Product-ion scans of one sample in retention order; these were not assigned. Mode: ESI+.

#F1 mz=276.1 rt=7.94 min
[114.0,51%], [140.9,61%], [198.9,57%], [199.0,71%], [216.9,47%], [219.0,48%], [235.0,100%], [237.0,48%], [251.9,48%], [261.1,48%]

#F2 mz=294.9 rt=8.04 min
[104.4,36%], [169.0,42%], [177.0,38%], [247.5,36%], [249.0,40%], [255.0,43%], [259.9,37%], [261.4,44%], [276.0,38%], [276.1,100%]

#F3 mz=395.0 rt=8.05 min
[115.0,19%], [156.1,18%], [187.0,21%], [267.1,100%], [268.1,28%], [284.9,18%], [291.0,18%], [301.0,19%], [302.3,18%], [349.9,18%]

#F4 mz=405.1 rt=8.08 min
[133.0,45%], [164.0,19%], [222.5,20%], [264.1,20%], [292.0,34%], [339.0,100%], [340.5,20%], [349.6,20%], [361.5,19%], [405.1,21%]

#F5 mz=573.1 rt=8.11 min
[141.0,32%], [182.1,38%], [263.0,63%], [310.3,42%], [329.0,84%], [347.0,46%], [386.1,35%], [386.6,51%], [530.1,38%], [545.1,100%]

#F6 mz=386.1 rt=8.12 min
[113.0,25%], [211.0,19%], [263.0,22%], [264.0,100%], [264.5,39%], [273.1,27%], [281.0,22%], [299.0,18%], [301.0,21%], [386.1,17%]

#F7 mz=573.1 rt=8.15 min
[226.5,36%], [283.0,43%], [405.1,40%], [407.0,47%], [467.0,36%], [475.5,37%], [475.7,37%], [545.1,100%], [545.2,40%], [546.1,43%]

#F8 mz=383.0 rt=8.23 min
[113.0,23%], [133.0,16%], [151.0,13%], [170.0,16%], [207.0,18%], [251.0,23%], [264.1,100%], [273.1,41%], [275.0,15%], [293.0,13%]

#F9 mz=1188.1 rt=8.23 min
[72.1,8%], [111.8,8%], [234.0,8%], [267.1,100%], [268.1,17%], [291.1,9%], [705.1,11%], [944.0,42%], [945.0,8%], [945.0,8%]

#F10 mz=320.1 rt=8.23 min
[113.0,100%], [153.0,51%], [189.0,40%], [192.1,43%], [265.1,43%], [274.1,41%], [277.6,43%], [293.0,47%], [301.5,55%], [305.0,56%]

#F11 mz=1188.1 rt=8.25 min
[242.8,13%], [267.1,79%], [267.4,13%], [268.1,18%], [283.0,17%], [405.1,16%], [944.0,100%], [944.2,20%], [945.0,21%], [977.1,13%]

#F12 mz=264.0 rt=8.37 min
[87.6,53%], [130.0,56%], [198.0,69%], [200.1,69%], [207.1,58%], [216.9,73%], [235.0,72%], [243.9,61%], [244.9,88%], [246.1,100%]

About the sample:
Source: Mus musculus
Acquired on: maXis
Sample: material: intestine
Title: Autism MIA mouse model 20140808
Accession: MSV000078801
